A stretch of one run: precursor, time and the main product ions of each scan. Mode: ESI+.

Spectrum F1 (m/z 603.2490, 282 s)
227.108 5
261.077 6
261.110 28
365.053 7
365.135 100
365.210 5
366.110 17
366.144 41
367.123 8
431.349 5

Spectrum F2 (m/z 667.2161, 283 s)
227.146 35
309.156 23
337.069 21
337.106 100
353.098 70
354.100 23
489.211 18
549.235 29
609.188 20
609.249 58

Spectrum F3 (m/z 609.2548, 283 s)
165.074 9
261.104 21
262.124 10
267.168 12
337.106 17
365.126 15
549.231 32
550.248 12
607.303 12
609.254 100

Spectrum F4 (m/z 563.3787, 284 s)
229.078 47
251.116 56
261.111 50
337.075 50
337.104 100
353.171 59
368.201 51
440.277 44
544.301 45
561.268 59

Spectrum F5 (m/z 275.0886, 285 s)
97.096 26
117.085 24
149.065 27
165.073 27
179.007 32
181.031 35
241.083 27
241.100 30
256.264 24
275.091 100

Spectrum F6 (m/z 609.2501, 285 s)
267.158 14
283.023 14
287.166 14
337.106 26
365.144 52
370.179 14
386.187 14
489.215 27
549.149 14
609.249 100

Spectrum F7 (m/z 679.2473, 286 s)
337.104 53
338.107 15
365.061 8
365.135 100
366.038 3
366.135 24
367.120 4
367.163 3
367.211 3
368.070 3

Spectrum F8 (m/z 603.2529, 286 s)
241.113 5
261.102 45
291.109 11
293.166 7
337.100 11
355.207 5
365.140 100
366.135 19
409.059 7
601.241 8

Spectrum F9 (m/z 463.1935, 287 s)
196.117 3
225.101 5
233.067 7
261.109 11
279.203 3
347.106 8
383.154 3
461.210 3
461.251 3
463.193 100

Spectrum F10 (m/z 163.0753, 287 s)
104.971 7
105.033 44
107.069 7
145.062 6
163.078 100

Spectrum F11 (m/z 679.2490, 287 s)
261.113 3
325.203 3
337.103 49
337.232 5
338.078 4
338.111 6
357.211 4
365.134 100
366.083 4
366.136 20

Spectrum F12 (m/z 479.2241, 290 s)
232.984 2
233.015 4
233.076 100
234.079 16
235.085 3
269.136 15

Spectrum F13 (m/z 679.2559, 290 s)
169.095 4
264.978 4
337.103 45
338.063 5
338.111 18
365.053 8
365.135 100
366.135 34
367.134 5
677.282 4

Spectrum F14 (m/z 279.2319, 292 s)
97.081 63
165.070 58
173.133 55
191.081 52
243.144 64
243.220 75
261.179 52
261.219 52
266.146 65
277.220 100

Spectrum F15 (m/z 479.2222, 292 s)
190.124 6
233.076 100
234.055 11
269.136 26
283.125 9
292.227 7
294.175 6
306.162 7
477.174 6
477.264 9

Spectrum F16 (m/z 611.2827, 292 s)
267.150 9
289.196 6
338.099 9
365.138 100
366.114 8
366.138 11
380.679 6
407.200 6
609.199 6
609.255 18

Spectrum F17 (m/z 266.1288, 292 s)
109.103 47
127.112 29
133.066 42
151.130 41
163.076 100
167.067 32
209.118 38
225.040 43
249.153 32
263.074 63

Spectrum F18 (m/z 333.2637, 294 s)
81.072 11
95.081 10
105.036 10
149.060 100
173.119 11
181.149 10
189.093 11
251.232 11
273.075 11
279.226 27

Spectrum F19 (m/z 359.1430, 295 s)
95.088 16
105.031 31
108.088 15
155.113 15
163.073 100
229.080 19
247.085 14
287.138 14
351.202 14
359.141 38

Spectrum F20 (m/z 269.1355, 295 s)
105.033 6
109.059 7
139.068 7
155.108 6
249.189 7
251.078 7
251.197 9
252.210 7
267.148 7
269.134 100

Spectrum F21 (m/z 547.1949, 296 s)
115.961 3
233.076 18
234.080 3
261.110 3
309.193 3
335.087 13
336.100 3
337.015 5
337.104 100
338.101 11

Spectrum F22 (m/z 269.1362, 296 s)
162.991 5
163.048 5
184.105 5
187.054 7
208.107 5
246.058 5
249.214 6
267.125 6
267.156 7
269.134 100

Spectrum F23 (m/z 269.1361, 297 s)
111.042 6
149.068 6
155.086 6
157.126 6
193.063 6
245.074 7
249.223 8
251.151 6
253.182 6
269.138 100

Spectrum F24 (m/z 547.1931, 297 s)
233.076 22
234.079 2
234.144 2
261.117 2
309.169 2
337.104 100
338.106 23
339.104 4

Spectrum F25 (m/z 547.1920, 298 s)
233.083 16
234.082 4
261.108 4
262.097 3
309.184 2
337.102 100
338.047 3
338.103 24
339.111 4
545.342 3

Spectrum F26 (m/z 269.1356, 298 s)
99.082 9
110.936 8
121.107 6
216.901 5
230.206 6
233.205 7
249.160 8
251.169 7
267.159 11
269.132 100

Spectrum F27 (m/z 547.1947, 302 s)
233.071 14
261.109 4
307.090 15
308.102 4
337.104 100
338.108 23
369.219 4
387.234 4
545.325 4
545.353 4

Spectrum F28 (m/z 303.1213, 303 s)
233.084 10
247.090 14
256.208 13
256.268 22
261.114 10
287.173 11
287.256 9
293.155 13
300.996 9
303.118 100

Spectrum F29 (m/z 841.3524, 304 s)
178.080 5
339.204 8
481.220 7
541.235 5
662.292 5
721.307 11
722.302 8
781.320 26
782.318 8
841.349 100

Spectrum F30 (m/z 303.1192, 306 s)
113.951 6
121.104 6
145.079 5
197.019 7
237.181 5
244.042 6
245.162 5
256.263 18
286.273 7
303.117 100

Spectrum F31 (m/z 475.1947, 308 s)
149.022 21
149.049 19
163.074 100
164.081 18
193.087 18
221.123 22
233.077 63
247.089 23
261.109 23
355.175 20

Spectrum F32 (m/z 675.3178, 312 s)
143.111 10
277.072 8
337.103 39
337.222 9
365.135 100
367.163 8
375.137 8
437.193 69
438.200 23
629.359 9

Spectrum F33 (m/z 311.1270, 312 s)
95.086 11
100.087 11
113.102 25
143.012 12
165.137 13
275.178 11
277.222 21
293.206 12
295.227 100
311.129 99

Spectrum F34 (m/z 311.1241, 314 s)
99.048 17
105.032 15
189.173 12
207.157 13
277.220 19
291.194 30
292.207 22
293.180 19
295.214 20
311.129 100

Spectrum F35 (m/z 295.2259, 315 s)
96.093 13
115.056 14
179.143 19
185.145 14
259.195 20
277.213 100
278.213 34
279.233 31
293.171 17
295.222 73

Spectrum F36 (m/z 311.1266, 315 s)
105.034 16
127.111 12
165.093 17
189.127 13
245.139 14
277.216 21
283.011 13
291.194 28
293.146 13
311.127 100

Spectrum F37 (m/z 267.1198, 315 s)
149.103 76
163.094 84
202.108 41
231.186 54
249.174 52
249.213 68
263.044 100
263.079 61
265.177 39

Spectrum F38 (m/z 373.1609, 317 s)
105.066 18
163.078 19
164.042 16
179.086 21
182.202 16
213.072 16
268.278 24
336.206 16
371.272 29
373.163 100

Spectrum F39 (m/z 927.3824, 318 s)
305.184 6
507.235 5
567.240 9
747.315 9
867.350 13
868.366 9
923.006 13
923.956 5
924.023 17
927.384 100

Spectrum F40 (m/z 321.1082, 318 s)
129.125 5
215.021 5
215.156 6
269.165 5
283.250 6
295.066 5
305.220 5
308.144 5
319.300 33
321.106 100

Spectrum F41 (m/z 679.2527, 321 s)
335.218 3
337.105 41
338.105 7
363.121 12
365.008 4
365.135 100
366.135 20
367.141 5
367.203 3
367.248 3

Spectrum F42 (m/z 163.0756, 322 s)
105.032 38
163.076 100

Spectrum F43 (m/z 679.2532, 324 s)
149.064 11
251.125 12
337.107 55
344.303 16
362.324 14
363.336 17
365.134 100
366.137 28
367.208 10
677.434 18

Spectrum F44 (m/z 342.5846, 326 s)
105.034 100
106.037 11
149.060 91
163.074 37
212.987 9
238.998 18
265.008 8
283.023 46
284.027 8
285.031 8

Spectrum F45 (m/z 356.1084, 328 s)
105.036 35
137.131 7
149.058 100
160.971 7
160.990 9
191.071 6
197.012 8
285.063 7
311.083 12
338.209 7

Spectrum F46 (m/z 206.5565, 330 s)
99.082 2
105.033 100
106.032 12
160.981 3
179.003 3
195.008 2
195.040 7
197.014 9
200.981 3
204.051 3

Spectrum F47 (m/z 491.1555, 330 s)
105.033 43
149.059 32
160.989 12
197.015 15
334.095 100
335.102 11
371.082 20
389.089 20
475.109 35
476.114 9

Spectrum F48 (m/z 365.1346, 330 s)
105.036 5
202.129 6
215.030 4
243.088 7
319.189 6
327.184 5
347.190 4
347.318 4
363.123 9
365.130 100

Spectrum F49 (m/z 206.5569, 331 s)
104.990 11
105.033 100
110.103 10
149.096 10
160.987 17
168.996 9
179.002 8
195.051 16
198.020 16
204.061 3

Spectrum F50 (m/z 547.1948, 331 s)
233.077 14
337.104 100
338.108 19
545.175 4

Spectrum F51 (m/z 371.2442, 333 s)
128.113 38
149.051 58
153.129 44
179.072 41
205.085 54
249.199 46
289.199 36
329.261 44
369.211 39
369.256 100

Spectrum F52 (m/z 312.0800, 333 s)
93.070 24
119.085 17
127.119 18
149.059 100
181.107 17
293.217 28
295.178 17
295.222 27
296.236 26
296.266 18

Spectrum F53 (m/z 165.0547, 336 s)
84.949 11
106.037 11
120.041 8
121.025 8
165.053 100

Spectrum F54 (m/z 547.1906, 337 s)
233.042 3
233.078 18
261.112 3
337.102 100
338.042 2
338.109 17
424.137 2

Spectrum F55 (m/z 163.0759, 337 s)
105.032 44
163.076 100

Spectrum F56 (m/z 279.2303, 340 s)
91.036 100
110.089 94
111.108 97
123.114 72
137.138 86
163.064 80
193.161 100
195.138 94
234.145 86
261.225 91

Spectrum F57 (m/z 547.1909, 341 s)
233.078 17
337.104 100
338.043 2
338.109 19
339.110 3
545.297 3
545.368 9

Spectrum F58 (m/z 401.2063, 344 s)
149.061 10
175.119 8
177.061 7
179.001 9
271.072 13
345.136 20
348.130 8
399.262 9
399.304 23
401.210 100

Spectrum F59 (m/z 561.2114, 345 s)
163.054 5
169.101 7
219.120 7
233.079 15
234.080 7
325.191 6
351.117 100
352.066 8
352.127 33
559.313 7

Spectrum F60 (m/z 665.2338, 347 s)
337.104 95
338.078 6
338.103 13
351.119 100
351.427 5
352.125 17
353.184 6
567.309 5
663.328 7
663.420 28

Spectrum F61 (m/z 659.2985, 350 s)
289.119 3
337.102 19
338.105 4
345.179 100
346.123 2
346.179 14
347.136 2
347.179 3
365.151 2

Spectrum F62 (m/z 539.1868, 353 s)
118.011 16
155.175 13
241.149 12
247.890 12
331.106 12
337.100 38
338.106 14
433.949 15
537.340 27
539.180 100

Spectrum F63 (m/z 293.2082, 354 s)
163.098 7
181.081 7
208.992 8
231.065 8
238.102 15
245.106 5
251.059 5
253.184 5
291.193 14
293.204 100

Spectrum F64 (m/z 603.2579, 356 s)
261.108 100
262.114 20
263.107 2
365.137 95
366.139 15
367.139 3

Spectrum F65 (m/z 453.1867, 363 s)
105.028 5
145.124 5
161.000 6
249.210 6
307.266 6
331.152 13
451.222 6
451.274 12
451.348 8
453.185 100

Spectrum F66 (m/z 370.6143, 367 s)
105.035 58
106.040 7
163.074 100
164.080 15
212.987 2
253.018 9
311.054 3
317.007 2
339.035 4
368.133 4

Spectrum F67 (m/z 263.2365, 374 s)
97.106 63
123.114 41
149.125 81
165.158 46
175.149 41
177.162 42
179.181 100
181.148 72
245.223 91
247.191 41

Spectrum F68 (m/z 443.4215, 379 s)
121.037 3
147.075 4
177.114 3
233.076 5
324.325 100
325.330 28
427.330 3
441.283 5
441.317 5
443.418 42

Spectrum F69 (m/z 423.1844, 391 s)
86.105 6
89.066 5
99.104 5
180.986 8
239.148 16
301.139 7
367.135 6
421.290 6
421.347 12
423.185 100

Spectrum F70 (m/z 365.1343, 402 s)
89.024 7
145.086 23
160.999 4
175.060 5
202.144 4
303.212 7
309.130 4
325.185 11
326.205 5
365.135 100

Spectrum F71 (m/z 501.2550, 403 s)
97.102 4
202.144 4
215.044 4
303.208 4
371.114 5
427.180 4
443.323 5
445.188 15
446.204 4
501.255 100

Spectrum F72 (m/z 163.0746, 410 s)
91.053 6
105.033 45
146.094 4
163.072 100

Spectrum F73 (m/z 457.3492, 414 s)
155.061 2
197.131 3
207.171 5
231.134 3
327.147 3
359.275 3
437.345 3
441.307 4
455.336 15
457.345 100

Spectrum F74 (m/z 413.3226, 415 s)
133.085 3
163.138 3
262.098 3
308.305 3
355.282 4
395.370 6
411.186 3
411.225 4
411.269 4
413.321 100

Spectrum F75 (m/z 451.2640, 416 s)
177.107 10
210.132 7
239.147 7
243.165 10
387.062 7
415.027 7
435.314 9
435.357 15
449.249 13
451.267 100

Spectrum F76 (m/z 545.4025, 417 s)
233.082 2
267.125 3
337.050 3
337.105 17
338.107 6
496.198 2
525.366 2
543.259 2
543.310 2
545.402 100

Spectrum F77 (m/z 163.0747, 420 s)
105.033 34
163.075 100

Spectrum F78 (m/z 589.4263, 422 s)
175.130 2
276.136 1
278.220 2
325.195 2
409.344 12
409.408 2
410.351 3
427.369 1
587.291 2
589.428 100

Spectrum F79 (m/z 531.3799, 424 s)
117.088 34
175.118 14
175.135 20
177.126 11
233.120 13
253.116 19
291.218 17
322.255 15
349.238 12
531.384 100

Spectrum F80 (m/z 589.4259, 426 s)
153.023 4
183.208 4
197.109 5
261.108 6
352.224 4
410.302 4
411.370 7
587.406 5
587.477 4
589.428 100

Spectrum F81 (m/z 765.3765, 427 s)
251.130 2
337.102 65
338.102 7
365.145 2
369.298 3
451.168 6
451.265 100
452.269 27
453.261 4
453.278 4

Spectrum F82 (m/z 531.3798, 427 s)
115.078 13
117.090 30
166.100 10
175.133 23
223.020 11
233.081 13
325.183 23
529.299 11
529.348 10
531.383 100

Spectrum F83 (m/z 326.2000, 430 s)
105.076 8
169.134 11
179.148 9
184.210 7
209.130 10
262.201 7
273.255 10
291.266 7
293.927 8
326.204 100

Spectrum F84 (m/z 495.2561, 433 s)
309.256 4
327.066 3
383.134 7
419.250 3
439.130 4
439.191 19
440.191 8
493.275 8
493.330 23
495.256 100

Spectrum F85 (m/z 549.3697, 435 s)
105.032 8
233.069 31
337.100 63
338.110 21
546.391 39
546.520 8
547.321 18
547.364 8
547.433 10
549.373 100

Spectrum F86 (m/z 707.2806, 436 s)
337.097 10
338.113 6
365.031 6
365.137 100
366.142 26
367.138 5
393.218 6
495.230 12
495.257 16
705.351 12

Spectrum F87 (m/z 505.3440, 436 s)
102.049 5
129.051 5
179.062 6
223.091 5
318.202 5
404.309 6
482.179 5
503.326 11
503.379 7
505.345 100

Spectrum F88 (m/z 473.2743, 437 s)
185.008 40
203.014 37
231.012 87
287.069 60
299.274 38
315.138 53
343.138 78
344.116 40
371.202 49
471.312 100

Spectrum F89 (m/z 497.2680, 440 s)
89.063 9
261.108 12
329.085 8
365.177 12
393.197 12
441.203 18
442.206 9
479.398 14
495.254 43
497.270 100

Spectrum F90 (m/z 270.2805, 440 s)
131.087 78
158.160 61
159.110 88
197.143 46
197.200 21
209.016 70
233.074 100
245.160 53
252.273 75

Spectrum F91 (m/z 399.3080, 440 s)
111.117 18
125.061 22
221.134 29
245.174 20
247.213 17
311.301 18
379.330 20
383.338 17
397.318 20
399.309 100

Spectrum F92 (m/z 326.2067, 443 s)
102.026 100
200.988 71
269.122 77
291.188 73
291.254 66
297.746 75
307.221 64
324.009 75
324.215 70
324.297 70

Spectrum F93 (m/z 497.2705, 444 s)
183.178 5
261.110 6
277.216 7
295.220 11
441.175 4
441.217 5
442.211 5
495.262 15
495.301 4
497.274 100

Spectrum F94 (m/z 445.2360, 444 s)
131.049 10
159.115 15
233.090 14
315.092 10
385.349 11
389.160 18
409.325 11
425.334 14
443.246 19
443.334 100

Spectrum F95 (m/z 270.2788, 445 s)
91.064 3
95.094 5
100.112 3
113.136 4
212.147 5
233.235 4
251.024 3
251.235 11
266.940 3
270.278 100

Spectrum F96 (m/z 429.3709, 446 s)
157.106 17
161.134 36
163.115 15
177.148 18
409.291 15
411.324 19
411.359 26
413.370 16
427.316 26
429.367 100

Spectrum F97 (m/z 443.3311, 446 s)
113.054 10
135.119 11
156.095 10
233.085 13
315.094 12
341.288 14
423.302 10
423.337 10
441.321 15
443.329 100

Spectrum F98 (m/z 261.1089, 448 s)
176.147 5
227.066 3
261.109 100

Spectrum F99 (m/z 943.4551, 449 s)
259.030 7
315.093 13
471.174 2
499.243 2
527.241 3
545.256 2
601.311 100
602.233 4
602.311 27
603.317 10

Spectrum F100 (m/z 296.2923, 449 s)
111.117 8
151.112 5
189.111 4
193.192 5
207.133 9
226.937 8
233.182 6
278.199 7
279.208 4
296.293 100

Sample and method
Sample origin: Homo sapiens
MS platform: maXis
This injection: extract: 80% methanol; treatment: decomposition of donor body outdoors; material: skin swab; clinical group: deceased; method: reverse phase C18, positive ESI, maXis II
Dataset: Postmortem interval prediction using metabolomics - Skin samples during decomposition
